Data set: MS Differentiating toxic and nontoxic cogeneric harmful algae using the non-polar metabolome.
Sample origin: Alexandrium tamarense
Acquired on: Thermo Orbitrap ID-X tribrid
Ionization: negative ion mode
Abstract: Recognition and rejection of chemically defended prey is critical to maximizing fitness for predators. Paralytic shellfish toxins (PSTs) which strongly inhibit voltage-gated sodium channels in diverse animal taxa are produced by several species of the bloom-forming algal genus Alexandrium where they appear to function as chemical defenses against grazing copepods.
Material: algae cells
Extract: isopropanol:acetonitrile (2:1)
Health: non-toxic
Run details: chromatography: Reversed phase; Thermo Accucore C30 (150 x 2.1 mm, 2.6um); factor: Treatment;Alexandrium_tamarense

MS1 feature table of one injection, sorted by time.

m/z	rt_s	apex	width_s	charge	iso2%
1121.750	422	4.0e5	4	1	26
665.620	422	9.2e4	4	-	-
1315.865	422	8.1e4	3	-	-
945.683	423	2.2e5	3	1	27
748.403	423	1.3e5	3	-	-
1147.765	423	2.5e5	4	1	31
1696.151	423	1.9e5	3	1	70
1273.812	425	3.0e5	4	1	42
1231.840	425	1.8e5	4	1	41
1105.794	425	1.5e5	3	1	-
1839.460	425	9.6e4	3	1	-
1085.752	425	9.1e4	3	1	-
1054.807	425	2.1e5	4	1	-
958.751	426	2.4e5	3	1	19
1148.810	426	1.6e5	4	1	-
1111.768	426	7.6e4	4	1	-
1596.119	426	2.8e5	4	1	56
1034.788	427	4.0e5	4	1	24
713.574	427	4.1e5	3	1	-
712.578	427	1.2e5	3	-	-
933.683	427	9.5e4	3	-	-
609.594	428	3.2e5	4	1	-
933.756	428	1.3e5	3	1	-
781.562	428	8.6e4	2	-	-
1060.768	430	1.7e5	3	1	-
1037.780	430	1.2e5	4	1	-
1913.480	430	9.4e4	3	1	-
944.735	430	8.1e4	3	1	-
368.999	432	9.5e4	21	-	-
351.008	432	8.6e4	13	-	-
922.402	433	3.1e5	3	1	-
158.975	433	3.0e5	4	-	-
1068.822	433	1.1e5	7	1	-
1457.944	433	8.9e4	3	-	-
351.008	433	8.5e4	3	-	-
732.446	434	1.5e5	3	2	-
1988.501	434	9.7e4	3	1	-
479.091	434	8.7e4	14	-	-
958.751	435	1.8e5	3	1	23
1066.807	436	8.8e4	3	1	-
1693.141	436	7.8e4	3	-	-
1357.913	437	7.7e4	2	-	-
1082.838	437	1.0e5	4	1	-
1113.784	438	1.1e5	3	1	-
696.651	438	8.4e4	3	1	-
1017.720	438	7.8e4	3	1	-
1383.928	440	3.3e5	4	1	43
1080.823	440	9.3e4	4	1	-
1265.846	440	9.1e4	3	1	-
1062.820	441	2.4e5	3	1	23
1371.055	442	1.2e5	4	1	57
384.935	442	1.2e5	7	-	-
1600.151	442	7.8e4	3	1	-
316.948	443	1.7e5	11	-	-
452.923	443	1.1e5	4	-	-
337.029	443	9.2e4	34	-	-
1435.960	443	7.7e4	3	1	-
180.973	445	1.6e5	19	-	-
1407.961	445	1.0e5	3	1	43
1688.117	445	8.1e4	3	1	63
967.704	446	1.0e5	3	1	-
231.932	447	1.1e5	7	-	-
1569.980	448	1.7e5	6	1	42
1588.085	449	1.7e5	4	1	59
1411.960	450	1.9e5	4	1	42
1614.101	450	8.7e4	4	1	-
1521.919	450	7.6e4	3	1	-
1453.932	450	3.6e5	4	1	53
1635.166	451	8.5e4	4	1	54
158.975	452	1.5e5	14	-	-
1488.054	452	1.2e5	4	1	41
950.433	452	1.1e5	3	-	-
1514.069	454	1.8e5	4	1	44
1882.166	456	8.6e4	4	1	96
384.935	457	1.1e5	11	-	-
1503.160	457	9.7e4	3	1	-
351.008	459	9.0e4	10	-	-
1435.992	460	3.9e5	4	1	53
1808.152	461	8.0e4	3	1	59
1616.116	462	3.6e5	3	1	64
1695.040	462	3.2e5	3	1	91
1207.754	462	8.4e4	5	1	-
1413.975	463	1.4e5	4	1	57
945.719	464	1.1e5	3	1	-
257.052	465	1.9e5	6	-	-
995.736	465	2.2e5	4	1	30
1479.150	466	8.0e4	4	1	51
1313.943	467	7.7e4	6	1	-
1516.085	467	1.8e5	4	1	45
1542.101	468	3.1e5	4	1	52
1448.005	468	8.3e4	4	1	-
1595.009	469	1.7e5	4	1	70
1621.024	469	3.3e5	4	1	81
384.935	471	1.6e5	6	-	-
452.923	471	1.4e5	4	-	-
1630.153	472	1.9e5	4	1	66
1703.074	473	9.8e4	4	1	92
437.043	474	8.6e4	8	-	-
359.065	474	8.0e4	6	-	-
257.052	475	1.9e5	7	-	-
